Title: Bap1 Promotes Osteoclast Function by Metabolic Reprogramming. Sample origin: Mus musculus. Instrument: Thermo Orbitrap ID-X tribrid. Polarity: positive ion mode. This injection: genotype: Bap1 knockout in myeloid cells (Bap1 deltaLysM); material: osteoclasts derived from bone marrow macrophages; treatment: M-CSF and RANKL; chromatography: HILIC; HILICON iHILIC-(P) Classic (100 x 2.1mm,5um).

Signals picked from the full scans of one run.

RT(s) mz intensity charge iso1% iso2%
102 299.095 3.5e4 - - -
102 400.244 3.0e4 - - -
102 84.044 2.9e4 - - -
102 173.092 2.6e4 - - -
102 152.071 2.6e4 - - -
102 318.191 2.4e4 - - -
102 111.080 2.3e4 - - -
102 121.966 2.2e4 - - -
102 222.122 2.0e4 - - -
102 139.087 1.9e4 - - -
102 257.150 1.8e4 - - -
102 306.191 1.6e4 - - -
102 764.522 1.5e4 - - -
102 156.102 1.3e4 - - -
102 376.233 1.2e4 - - -
102 776.559 1.1e4 - - -
104 91.029 1.2e5 - - -
104 147.076 6.5e4 - - -
104 235.119 5.8e4 - - -
104 101.071 4.7e4 - - -
104 170.118 4.7e4 - - -
104 274.140 3.9e4 - - -
104 69.045 3.8e4 - - -
104 112.076 2.7e4 - - -
104 602.351 2.3e4 - - -
104 95.085 2.2e4 - - -
104 312.192 1.6e4 - - -
104 146.060 1.3e4 - - -
104 290.160 1.3e4 - - -
104 215.128 1.2e4 - - -
106 272.161 8.6e4 - - -
106 86.060 7.5e4 - - -
106 170.092 4.1e4 - - -
106 136.112 2.8e4 - - -
106 122.071 2.8e4 - - -
106 425.214 2.5e4 - - -
106 72.044 2.4e4 - - -
106 111.067 2.2e4 - - -
106 125.090 2.2e4 - - -
106 129.066 1.8e4 - - -
